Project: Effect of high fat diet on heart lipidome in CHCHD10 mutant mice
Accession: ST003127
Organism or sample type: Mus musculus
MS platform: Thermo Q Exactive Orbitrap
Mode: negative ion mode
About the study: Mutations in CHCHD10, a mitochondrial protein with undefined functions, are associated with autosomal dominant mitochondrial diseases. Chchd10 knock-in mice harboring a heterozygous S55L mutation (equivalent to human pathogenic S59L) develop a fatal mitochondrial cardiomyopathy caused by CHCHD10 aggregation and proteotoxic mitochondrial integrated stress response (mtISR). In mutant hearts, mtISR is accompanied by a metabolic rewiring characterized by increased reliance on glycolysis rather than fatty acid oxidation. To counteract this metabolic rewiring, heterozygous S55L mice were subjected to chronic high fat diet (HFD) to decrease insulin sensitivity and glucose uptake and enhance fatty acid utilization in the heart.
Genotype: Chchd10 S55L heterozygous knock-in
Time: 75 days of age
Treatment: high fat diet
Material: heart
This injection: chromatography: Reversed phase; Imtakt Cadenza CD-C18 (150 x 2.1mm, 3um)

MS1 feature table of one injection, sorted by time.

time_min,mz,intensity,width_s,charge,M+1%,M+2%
7.81,667.3949,1.4e5,6,-,-,-
7.81,480.0373,1.4e5,9,-,-,-
7.81,544.2801,1.3e5,10,-,-,-
7.81,1113.5670,1.3e5,9,1,63,-
7.81,480.5915,1.2e5,7,-,-,-
7.81,1063.5558,9.0e4,9,1,30,-
7.81,675.2152,8.0e4,12,-,-,-
7.81,695.2451,7.7e4,7,-,-,-
7.81,1025.5955,7.1e4,7,-,-,-
7.81,1062.5696,6.8e4,9,-,-,-
7.81,1498.8624,6.7e4,7,-,-,-
7.81,1150.5123,6.2e4,7,-,-,-
7.81,494.3257,5.6e4,8,-,-,-
7.83,538.2681,4.1e5,15,1,27,33
7.83,1067.5688,1.4e5,9,-,-,-
7.83,543.3048,1.3e5,8,-,-,-
7.83,1480.8935,1.1e5,8,1,124,-
7.83,1484.9886,8.8e4,8,-,-,-
7.83,718.2099,6.8e4,9,-,-,-
7.83,1097.5539,6.7e4,7,-,-,-
7.83,1135.5565,6.2e4,8,-,-,-
7.83,1181.5538,5.9e4,9,-,-,-
7.83,1502.8787,5.5e4,8,1,67,-
7.85,600.2690,4.3e5,15,-,-,-
7.85,633.2769,2.0e5,18,1,35,-
7.85,700.2462,1.2e5,9,-,-,-
7.85,626.2373,9.3e4,12,-,-,-
7.85,746.2431,8.4e4,15,-,-,-
7.85,650.9497,6.2e4,18,-,-,-
7.85,1084.5567,6.2e4,9,-,-,-
7.85,1042.5703,5.2e4,9,1,96,-
7.85,595.2926,5.1e4,5,-,-,-
7.85,578.3464,5.0e4,14,-,-,-
7.85,630.2373,5.0e4,12,-,-,-
7.86,506.3251,4.4e5,8,1,28,-
7.86,606.2559,1.3e5,16,1,24,32
7.86,685.2758,1.0e5,15,-,-,-
7.86,623.2439,8.3e4,16,-,-,-
7.86,1136.5690,8.0e4,7,-,-,-
7.86,627.2581,7.5e4,8,-,-,-
7.86,650.2653,6.7e4,19,-,-,-
7.86,473.3069,5.6e4,8,-,-,-
7.86,987.6404,5.0e4,6,-,-,-
7.86,362.8754,4.8e4,16,-,-,-
7.88,752.2593,7.8e4,12,1,36,-
7.90,514.1664,1.5e5,10,1,48,-
7.90,421.2726,8.0e4,10,-,-,-
7.92,412.2110,5.0e4,7,1,24,-
7.94,582.3784,6.3e4,12,1,29,-
7.94,457.1915,5.5e4,7,-,-,-
7.96,622.3756,5.1e4,10,1,35,-
8.05,552.3683,1.2e5,11,1,37,7
8.05,623.3513,6.1e4,12,1,32,-
8.09,649.3676,2.1e5,11,1,39,-
8.15,648.3917,7.2e4,9,1,33,-
8.21,549.3172,9.0e4,9,1,33,46
8.23,576.3337,2.8e5,14,1,32,-
8.28,582.3789,4.4e5,10,1,30,7
8.28,500.2088,6.5e4,10,1,23,-
8.30,554.3838,1.2e5,11,1,33,-
8.34,539.3533,1.0e5,10,1,32,-
8.36,575.3301,2.5e5,10,-,-,-
8.36,585.3580,1.4e5,10,1,33,-
8.36,929.3612,1.3e5,10,1,64,23
8.36,494.1616,9.8e4,8,1,23,-
8.36,433.1913,9.0e4,8,1,25,-
8.36,577.3259,8.8e4,8,1,35,-
8.36,919.3322,7.4e4,11,1,74,44
8.36,464.0751,6.3e4,9,1,22,91
8.36,675.3831,5.4e4,12,1,37,-
8.36,508.2138,5.4e4,8,-,-,-
8.38,946.3511,3.9e5,11,1,59,21
8.38,490.1671,1.7e5,10,1,36,10
8.38,451.1644,1.4e5,11,1,26,45
8.38,558.1545,7.9e4,11,1,38,-
8.38,709.3997,7.1e4,7,1,55,40
8.38,403.1588,6.3e4,8,1,24,-
8.38,388.2114,5.8e4,10,1,20,-
8.38,481.1135,5.2e4,7,-,-,-
8.38,422.1329,5.1e4,6,1,29,-
8.40,519.1513,5.8e4,11,1,37,38
8.44,473.2832,5.3e4,15,1,27,-
8.48,549.2934,4.0e5,10,1,24,4
8.48,600.2906,3.1e5,10,1,29,6
8.48,584.2759,1.3e5,8,1,26,-
8.48,951.6198,9.4e4,7,1,48,-
8.48,929.6387,9.3e4,7,1,60,18
8.48,662.2611,8.4e4,10,1,31,-
8.48,590.2617,6.2e4,8,1,24,34
8.48,616.2641,5.9e4,10,-,-,-
8.48,652.2625,5.7e4,8,1,28,-
8.50,668.2787,1.2e5,8,1,24,-
8.50,522.2738,1.2e5,10,1,27,31
8.50,562.2926,1.2e5,10,1,28,-
8.50,594.2735,1.0e5,10,1,36,-
8.50,617.2820,1.0e5,11,1,27,-
8.50,548.2769,9.0e4,10,-,-,-
8.50,685.2703,5.2e4,8,1,25,-
8.54,583.2576,6.2e4,9,-,-,-
8.56,490.3312,7.4e4,11,1,30,-
